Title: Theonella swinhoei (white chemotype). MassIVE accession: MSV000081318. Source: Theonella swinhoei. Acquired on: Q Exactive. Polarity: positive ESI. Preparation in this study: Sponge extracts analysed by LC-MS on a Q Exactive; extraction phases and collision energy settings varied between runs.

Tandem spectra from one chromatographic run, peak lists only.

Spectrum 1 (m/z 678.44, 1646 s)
+++, > 25 %: [678.4459]
++, 5–25 %: [309.2031	374.3031	393.2970]
+, ≤ 5 %: [281.1679	283.2584	293.1792	303.2999	309.1737	309.2744	313.2026	319.6869	321.3128	329.1677	338.3380	339.2177	339.3452	340.3528	383.2061	390.2983	394.2973	395.2998	405.2223	424.0990	450.9344	463.2625	495.2596	521.3035	522.3079	561.3381	579.3459	581.3448	637.3897	638.3892	652.4067	655.3120]

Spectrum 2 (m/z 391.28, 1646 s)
+++, > 25 %: [149.0233]
++, 5–25 %: [150.0267	167.0338	227.2004	231.0538	249.0642	257.1423	275.1525	299.1896	313.2055	357.0662]
+, ≤ 5 %: [247.1200	251.0235	262.1771	269.0324	281.1732	285.1754	286.0097	287.0061	291.1238	303.1850	313.2372	329.1688	331.2178	356.0701	389.2473]

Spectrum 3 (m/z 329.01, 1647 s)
+++, > 25 %: [98.9847]
++, 5–25 %: [174.9922	217.0473	275.1526	313.2047]
+, ≤ 5 %: [176.9890	257.1418	285.1727]

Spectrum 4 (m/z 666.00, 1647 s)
+++, > 25 %: [329.1717	663.4225	664.4263]
++, 5–25 %: [217.0469	233.1745	313.1998	330.1752	331.2106	339.2162	389.2505	405.2209	447.2926	463.2656	505.3340	521.3074	563.3765	579.3505	619.3984	621.4177	637.3883]
+, ≤ 5 %: [310.1894	311.2947	371.2409	503.3127	561.3507	577.3370	638.4156]

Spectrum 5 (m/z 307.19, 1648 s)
+++, > 25 %: [149.0233]
++, 5–25 %: [89.0603	150.0267	151.0964	177.0546	191.0224	305.1568]
+, ≤ 5 %: [133.0859	165.0069	197.0780]

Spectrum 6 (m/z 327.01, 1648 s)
+++, > 25 %: [98.9846]
++, 5–25 %: [174.9922	217.0473	275.1527]
+, ≤ 5 %: [257.1420	311.1881]

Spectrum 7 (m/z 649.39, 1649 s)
+++, > 25 %: [649.3918]
++, 5–25 %: [309.2028	310.2066	647.4345]
+, ≤ 5 %: [311.2125	313.2361]

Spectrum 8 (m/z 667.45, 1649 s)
+++, > 25 %: [329.1718	389.2505	447.2928	505.3345	563.3762	621.4184	665.4190	667.4464]
++, 5–25 %: [217.0464	233.1743	255.2316	283.2627	310.1883	311.2937	313.1999	330.1747	331.2088	339.2166	371.2398	383.2038	390.2539	405.2225	448.2938	463.2665	503.3199	506.3371	521.3062	561.3607	564.3792	579.3470	619.3989	622.4236	637.3945]

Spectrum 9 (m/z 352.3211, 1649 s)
+++, > 25 %: [57.0707	67.0550	69.0707	71.0863	81.0705	83.0862	84.9603	85.1018	89.0603	95.0861	97.1017	109.1016	123.1171	293.1780	311.1892]
++, 5–25 %: [55.0551	56.9656	93.0704	107.0859	111.1171	119.0859	121.1014	131.0009	133.0862	133.1013	135.0030	135.1169	137.1325	143.8819	149.1325	227.2003	247.9290	312.1919	313.2047	325.2047	350.1872]

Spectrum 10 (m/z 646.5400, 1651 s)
+++, > 25 %: [309.2032]
++, 5–25 %: [310.2065]

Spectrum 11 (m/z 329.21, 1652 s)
+++, > 25 %: [98.9846]
++, 5–25 %: [174.9920	217.0473	275.1523	313.2043]
+, ≤ 5 %: [176.9892	285.1732	303.1843	329.2086]

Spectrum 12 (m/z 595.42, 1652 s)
+++, > 25 %: [227.2003	309.2032]
++, 5–25 %: [310.2065	593.3557]
+, ≤ 5 %: [517.3636]

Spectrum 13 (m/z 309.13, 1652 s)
+++, > 25 %: [89.0603	149.0233	309.1310]
++, 5–25 %: [133.0860	146.9962	150.0267	151.0963	165.0071	177.0546	191.0225]
+, ≤ 5 %: [100.9916	128.9860	173.0121	197.0781	237.0281	250.1773]

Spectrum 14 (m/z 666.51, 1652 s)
+++, > 25 %: [329.1719	389.2504	447.2926	505.3350	621.4182	664.4178]
++, 5–25 %: [217.0473	233.1747	283.2628	309.2018	310.1880	311.2937	313.1994	330.1755	331.2088	339.2175	359.0296	405.2220	445.2789	448.2951	463.2654	503.3146	521.3080	561.3550	563.3770	579.3495	619.3958	622.4216	637.3923]

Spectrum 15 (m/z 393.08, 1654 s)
+++, > 25 %: [149.0234	227.2005]
++, 5–25 %: [150.0269	167.0343	181.0807	203.0938	225.1066	228.2043	231.0534	247.1199	262.1778	303.1842	313.2030	365.0630	391.2364]
+, ≤ 5 %: [109.1021	173.1331	203.0229	245.0701	249.0648	251.0235	269.0335	275.1536	281.1722	285.1744	309.2043	313.2363	325.1968	331.2174	353.2003	391.3000]

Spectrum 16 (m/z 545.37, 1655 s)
+++, > 25 %: [545.3654]
+, ≤ 5 %: [177.1116	231.0539	245.0696	266.1721	291.2310	293.1781	301.1390	305.1392	309.2029	311.1894	313.2024	313.2349	329.1714	329.2080	401.1670	419.1780	445.3124	453.1890	543.1254	543.2498	543.3304]

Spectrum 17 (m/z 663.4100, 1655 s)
+++, > 25 %: [663.4130]
++, 5–25 %: [376.3187]
+, ≤ 5 %: [233.1746	251.0221	269.0320	283.2627	293.1764	309.2007	309.2779	311.1867	311.2922	313.2034	313.2339	314.2377	316.3202	319.1928	321.2093	325.2334	329.1718	337.2036	339.2196	360.3231	374.3038	375.2499	375.3047	377.3213	378.3224	383.2023	393.3003	394.2992	409.1671	439.2015	495.2664	496.2684	551.3267	661.4785]

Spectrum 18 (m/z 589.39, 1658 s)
+++, > 25 %: [589.3926]
++, 5–25 %: [253.1408	301.1405	309.2032]
+, ≤ 5 %: [172.0941	250.1767	254.1433	302.1429	310.2070	313.2361	360.3243	489.3374]

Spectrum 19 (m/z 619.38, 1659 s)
+++, > 25 %: [309.2031	310.2068	313.2355]
++, 5–25 %: [175.1332	320.2552	329.1710	331.2210	335.1260	374.3022	393.2969	394.2993	617.4542]

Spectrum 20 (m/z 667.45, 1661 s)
+++, > 25 %: [329.1719	330.1749	389.2501	447.2926	505.3346	667.4448]
++, 5–25 %: [217.0475	233.1745	255.2318	283.2631	309.2018	310.1877	311.1898	311.2939	313.1994	331.2126	339.2173	383.2043	390.2523	405.2220	448.2939	463.2656	506.3395	521.3067	561.3563	563.3770	564.3820	579.3484	621.4191	622.4210	637.3950	665.4164]

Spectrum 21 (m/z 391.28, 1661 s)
+++, > 25 %: [149.0234]
++, 5–25 %: [150.0268	167.0339	227.2005	231.0540	249.0641	269.0329	275.1528	287.0066	313.2027	389.2491]
+, ≤ 5 %: [173.1327	203.0218	213.0430	225.0426	247.1203	251.0227	257.1417	262.1772	281.1712	286.0107	299.1895	303.1852	313.2363	317.1988	329.1714	331.2162	356.0701	357.0676	374.2670]

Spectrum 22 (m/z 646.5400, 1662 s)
+++, > 25 %: [309.2034]
++, 5–25 %: [310.2066]

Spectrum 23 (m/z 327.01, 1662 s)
+++, > 25 %: [98.9847]
++, 5–25 %: [174.9921	217.0473]

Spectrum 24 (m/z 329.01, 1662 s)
+++, > 25 %: [98.9846]
++, 5–25 %: [174.9921	217.0475	313.2041]
+, ≤ 5 %: [176.9891	285.1725	303.1839]

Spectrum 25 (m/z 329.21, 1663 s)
+++, > 25 %: [98.9847]
++, 5–25 %: [174.9921	217.0473	313.2045]
+, ≤ 5 %: [176.9893	285.1730	303.1833	329.2073]

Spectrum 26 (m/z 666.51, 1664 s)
+++, > 25 %: [329.1719	389.2510	447.2927	505.3347]
++, 5–25 %: [217.0472	233.1745	283.2628	311.2941	313.1994	330.1754	331.2106	339.2177	405.2220	448.2953	463.2665	503.3198	506.3374	521.3079	561.3571	563.3769	579.3503	619.4004	621.4185	637.3922	664.4144]
+, ≤ 5 %: [381.2604	390.2541	603.4067	622.4231]

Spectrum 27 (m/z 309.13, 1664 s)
+++, > 25 %: [149.0233	309.1307]
++, 5–25 %: [150.0267	165.0071	177.0546	191.0226]
+, ≤ 5 %: [89.0604	146.9964	173.0121	197.0784	209.0332	237.0282	250.1774]

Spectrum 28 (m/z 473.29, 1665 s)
+++, > 25 %: [236.1491	313.2046	456.3683]
++, 5–25 %: [135.0029	144.1020	231.0542	237.1525	249.0646	253.1410	293.1780	295.1964	311.1891	331.2152	339.2202	341.2362	357.2617	394.2999	457.3713	471.3094	473.2887]
+, ≤ 5 %: [135.0807	136.0735	185.1152	191.0229	203.1114	207.1010	309.2047	312.1925	321.2108	323.2247	327.2215	329.1711	359.2464	360.3231	413.2674	471.3665]

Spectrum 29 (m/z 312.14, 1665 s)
+++, > 25 %: [116.0532	310.2069]
++, 5–25 %: [88.0221	91.0548	117.0567	135.0443	148.0249	149.0237	161.0960	250.1780	293.1789	310.1332	312.1432]
+, ≤ 5 %: [95.0862	97.1019	105.0704	109.1014	118.0490	131.0014	184.1329	221.0332	253.1413	285.1750	295.1928	296.2950]

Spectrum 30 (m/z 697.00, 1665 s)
+++, > 25 %: [227.2004	360.3233	694.4216	695.4216]
++, 5–25 %: [311.2940	361.3264	389.2502	447.2922	505.3354	563.3779	621.4171]
+, ≤ 5 %: [309.2035	331.2091	679.4601]

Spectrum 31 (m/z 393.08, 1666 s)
+++, > 25 %: [149.0233	227.2004]
++, 5–25 %: [150.0268	167.0340	228.2045	231.0540	262.1777	281.1723	313.2028	365.0636	374.2654]
+, ≤ 5 %: [173.1330	251.0235	269.0335	285.1733	303.1846	313.2358	331.2168	366.2674	391.2441	391.3021]

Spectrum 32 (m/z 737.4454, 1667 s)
+++, > 25 %: [737.4440]
++, 5–25 %: [89.0602	708.7057]
+, ≤ 5 %: [64.0829	92.0375	113.0600	235.7479	283.3069	416.8218]

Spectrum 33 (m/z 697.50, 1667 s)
+++, > 25 %: [227.2004]
++, 5–25 %: [360.3232	695.4217]
+, ≤ 5 %: [309.2037	361.3271	389.2508	413.2657	447.2934	505.3349]

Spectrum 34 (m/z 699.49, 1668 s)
+++, > 25 %: [227.2005	699.4854]
++, 5–25 %: [228.2038	309.2036	360.3235	413.2659]
+, ≤ 5 %: [361.3270	393.2971]

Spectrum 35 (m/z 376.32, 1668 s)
+++, > 25 %: [374.3027	376.3177]
++, 5–25 %: [129.0183	185.0810	203.0218	227.2002	245.0692	263.0802	285.1736	303.1837	309.2027	313.2037	314.2077	333.2477	374.1318	374.3607]
+, ≤ 5 %: [109.1017	157.0858	173.1328	221.0325	246.0739	255.2308	257.1428	275.1525	287.0065	288.0071	331.2163	374.1865	374.2554]

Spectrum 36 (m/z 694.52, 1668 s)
+++, > 25 %: [233.1744	389.2517	505.3342	563.3792	692.4623]

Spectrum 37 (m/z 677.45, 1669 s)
+++, > 25 %: [677.4445]
+, ≤ 5 %: [227.2008	233.1749	291.2317	303.3044	309.2022	321.3146	338.3407	340.3547	393.2974	405.2213	463.2679	521.3085	579.3549	637.3909]

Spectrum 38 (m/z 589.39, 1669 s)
+++, > 25 %: [253.1409	589.3924]
++, 5–25 %: [309.2032]
+, ≤ 5 %: [172.0937	211.0937	250.1764	253.1674	254.1449	301.1396	310.2059]

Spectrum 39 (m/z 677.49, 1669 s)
+++, > 25 %: [303.3037	309.2024	321.3153	338.3411	393.2974	521.3062	579.3495	637.3922]
++, 5–25 %: [227.2004	228.2038	233.1743	247.2051	291.2314	322.3182	339.3438	405.2253	463.2679]

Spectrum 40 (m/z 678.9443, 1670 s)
+++, > 25 %: [677.4442]
++, 5–25 %: [117.0913	393.2974]
+, ≤ 5 %: [115.0756	309.2032]
